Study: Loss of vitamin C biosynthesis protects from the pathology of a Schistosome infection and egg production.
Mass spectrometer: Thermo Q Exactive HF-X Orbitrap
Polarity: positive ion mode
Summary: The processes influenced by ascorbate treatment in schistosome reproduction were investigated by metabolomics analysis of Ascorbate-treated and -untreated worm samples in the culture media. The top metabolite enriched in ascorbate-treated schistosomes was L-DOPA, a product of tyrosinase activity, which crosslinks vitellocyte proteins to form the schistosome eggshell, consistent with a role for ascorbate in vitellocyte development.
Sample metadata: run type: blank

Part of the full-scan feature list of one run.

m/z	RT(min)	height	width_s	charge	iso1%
91.054	1.10	2.6e7	9	-	-
81.070	1.10	8.6e6	12	-	-
357.214	1.10	4.0e6	7	2	42
369.181	1.10	3.2e6	6	-	-
227.200	1.10	2.9e6	9	-	-
237.148	1.10	2.2e6	11	-	-
656.336	1.10	2.1e6	5	-	-
377.191	1.10	2.0e6	8	-	-
267.231	1.10	1.8e6	6	-	-
551.327	1.10	1.8e6	11	-	-
153.127	1.10	1.8e6	10	-	-
620.435	1.10	1.7e6	8	-	-
474.280	1.10	1.7e6	6	-	-
297.241	1.10	1.6e6	8	-	-
105.070	1.12	6.2e7	8	1	6
95.085	1.12	1.2e7	12	-	-
195.137	1.12	1.0e7	12	-	-
121.064	1.12	1.0e7	11	-	-
300.198	1.12	9.3e6	7	2	31
269.174	1.12	7.5e6	10	-	-
599.388	1.12	7.4e6	9	1	35
125.096	1.12	6.3e6	12	-	-
352.305	1.12	6.2e6	8	-	-
85.065	1.12	5.8e6	12	-	-
331.130	1.12	5.7e6	7	-	-
80.049	1.12	4.7e6	15	-	-
211.132	1.12	3.7e6	12	-	-
93.070	1.12	3.5e6	11	-	-
490.263	1.12	3.3e6	10	-	-
713.420	1.12	3.0e6	8	1	41
149.132	1.12	2.9e6	10	-	-
237.184	1.12	2.9e6	10	-	-
393.285	1.12	2.7e6	10	-	-
250.190	1.12	2.4e6	7	-	-
634.450	1.12	2.0e6	8	-	-
311.221	1.12	2.0e6	9	-	-
341.268	1.12	2.0e6	10	-	-
576.409	1.12	1.9e6	9	-	-
446.237	1.12	1.8e6	9	-	-
247.226	1.12	1.8e6	9	-	-
332.279	1.12	1.7e6	6	-	-
255.195	1.12	1.7e6	11	-	-
722.502	1.12	1.7e6	9	-	-
221.153	1.12	1.6e6	14	-	-
253.216	1.12	1.6e6	7	-	-
430.243	1.14	4.2e8	7	1	16
387.180	1.14	1.8e8	8	1	17
330.227	1.14	7.2e7	8	1	14
387.191	1.14	7.0e7	8	1	18
109.101	1.14	6.3e7	12	1	5
404.205	1.14	5.3e7	8	1	18
300.180	1.14	3.1e7	9	1	12
267.122	1.14	1.6e7	9	1	14
540.424	1.14	1.2e7	7	1	38
425.135	1.14	1.2e7	9	1	22
444.221	1.14	9.4e6	7	1	11
554.440	1.14	9.1e6	10	1	49
409.161	1.14	8.9e6	9	1	26
111.080	1.14	8.4e6	12	-	-
471.305	1.14	8.3e6	9	1	17
132.101	1.14	6.7e6	11	-	-
396.331	1.14	6.3e6	7	-	-
376.259	1.14	6.1e6	7	1	19
291.252	1.14	6.0e6	8	-	-
585.336	1.14	5.9e6	8	1	45
335.278	1.14	5.6e6	10	1	18
265.106	1.14	5.1e6	11	-	-
420.330	1.14	5.0e6	9	-	-
440.356	1.14	4.9e6	7	-	-
568.456	1.14	4.6e6	8	1	40
358.222	1.14	4.4e6	10	-	-
385.163	1.14	4.4e6	10	-	-
308.279	1.14	3.7e6	8	-	-
582.471	1.14	3.6e6	10	-	-
409.174	1.14	3.6e6	6	-	-
286.200	1.14	3.2e6	10	-	-
488.248	1.14	3.2e6	7	-	-
135.080	1.14	3.2e6	7	-	-
401.286	1.14	3.1e6	6	-	-
390.247	1.14	3.0e6	8	-	-
346.221	1.14	2.9e6	9	-	-
139.075	1.14	2.8e6	8	-	-
399.249	1.14	2.8e6	8	-	-
379.304	1.14	2.8e6	9	-	-
678.477	1.14	2.8e6	6	-	-
151.148	1.14	2.7e6	10	-	-
113.096	1.14	2.5e6	15	-	-
258.169	1.14	2.5e6	12	-	-
295.226	1.14	2.4e6	9	-	-
613.368	1.14	2.3e6	9	-	-
532.383	1.14	2.3e6	9	-	-
73.065	1.14	2.3e6	14	-	-
484.383	1.14	2.3e6	9	-	-
318.190	1.14	2.2e6	11	-	-
225.148	1.14	2.1e6	14	-	-
165.127	1.14	2.1e6	12	-	-
357.261	1.14	2.1e6	10	-	-
590.425	1.14	2.1e6	6	-	-
485.321	1.14	2.0e6	8	-	-
357.237	1.14	2.0e6	9	-	-
205.122	1.14	1.9e6	12	-	-
163.111	1.14	1.9e6	9	-	-
221.117	1.14	1.9e6	14	-	-
271.153	1.14	1.8e6	5	-	-
193.158	1.14	1.8e6	11	-	-
120.052	1.14	1.7e6	10	-	-
463.249	1.14	1.7e6	11	-	-
103.054	1.14	1.6e6	8	-	-
314.305	1.14	1.6e6	11	-	-
316.212	1.16	1.2e9	11	1	16
254.174	1.16	6.3e7	10	1	10
416.227	1.16	4.0e7	6	1	17
102.091	1.16	1.7e7	11	-	-
330.190	1.16	1.5e7	9	1	15
97.065	1.16	1.1e7	12	-	-
440.409	1.16	1.1e7	10	1	24
284.206	1.16	8.7e6	8	-	-
374.216	1.16	7.4e6	8	-	-
376.305	1.16	7.2e6	8	1	36
288.179	1.16	6.5e6	10	-	-
376.232	1.16	5.5e6	10	-	-
99.044	1.16	5.4e6	11	-	-
403.174	1.16	5.3e6	11	1	23
468.440	1.16	5.1e6	12	1	33
137.096	1.16	5.1e6	14	-	-
135.116	1.16	5.0e6	9	-	-
245.135	1.16	4.9e6	10	-	-
268.263	1.16	4.8e6	11	-	-
181.122	1.16	3.9e6	12	-	-
191.179	1.16	3.7e6	10	-	-
274.164	1.16	3.5e6	8	-	-
225.432	1.16	3.4e6	12	-	-
79.052	1.16	3.3e6	11	-	-
425.155	1.16	3.2e6	9	-	-
168.138	1.16	3.2e6	11	-	-
226.216	1.16	3.1e6	11	-	-
183.138	1.16	2.7e6	9	-	-
231.133	1.16	2.7e6	5	-	-
320.206	1.16	2.6e6	12	-	-
111.044	1.16	2.6e6	9	-	-
132.080	1.16	2.6e6	11	-	-
328.211	1.16	2.5e6	9	-	-
197.117	1.16	2.5e6	14	-	-
372.273	1.16	2.5e6	11	-	-
441.130	1.16	2.5e6	9	-	-
369.169	1.16	2.4e6	7	-	-
169.122	1.16	2.4e6	10	-	-
197.153	1.16	2.4e6	11	-	-
133.101	1.16	2.3e6	14	-	-
296.294	1.16	2.3e6	12	-	-
101.059	1.16	2.3e6	12	-	-
198.185	1.16	2.3e6	15	-	-
372.237	1.16	2.2e6	6	-	-
199.132	1.16	2.2e6	9	-	-
171.101	1.16	2.2e6	11	-	-
272.148	1.16	2.1e6	9	-	-
371.197	1.16	2.0e6	9	-	-
79.054	1.16	1.9e6	7	-	-
209.189	1.16	1.8e6	11	-	-
546.399	1.16	1.7e6	9	-	-
144.982	1.16	1.6e6	10	-	-
79.052	1.16	1.6e6	14	-	-
240.180	1.17	5.4e7	8	1	8
283.117	1.17	2.3e7	12	1	14
243.182	1.17	1.3e7	9	2	27
118.065	1.17	1.3e7	11	-	-
121.101	1.17	8.9e6	12	-	-
209.153	1.17	7.2e6	12	-	-
212.200	1.17	7.1e6	11	-	-
107.085	1.17	6.7e6	12	-	-
84.081	1.17	6.4e6	10	-	-
485.357	1.17	6.2e6	11	1	31
223.153	1.17	6.0e6	8	-	-
99.080	1.17	5.9e6	14	-	-
420.200	1.17	5.7e6	11	1	23
127.111	1.17	5.6e6	12	-	-
167.106	1.17	4.1e6	14	-	-
139.111	1.17	3.8e6	12	-	-
119.085	1.17	3.6e6	14	-	-
344.206	1.17	3.1e6	11	-	-
207.158	1.17	3.1e6	9	-	-
213.148	1.17	2.7e6	11	-	-
209.117	1.17	2.5e6	8	-	-
178.086	1.17	2.4e6	11	-	-
232.190	1.17	2.3e6	10	-	-
272.258	1.17	2.3e6	12	-	-
267.195	1.17	2.3e6	11	-	-
258.206	1.17	2.2e6	11	-	-
223.169	1.17	2.2e6	9	-	-
165.091	1.17	2.2e6	14	-	-
151.111	1.17	2.2e6	14	-	-
103.075	1.17	2.2e6	10	-	-
226.143	1.17	2.1e6	7	-	-
246.169	1.17	2.1e6	12	-	-
239.164	1.17	2.1e6	9	-	-
147.116	1.17	2.0e6	14	-	-
167.083	1.17	1.8e6	9	-	-
257.057	1.17	1.8e6	10	-	-
281.101	1.17	1.8e6	14	-	-
232.117	1.17	1.7e6	6	-	-
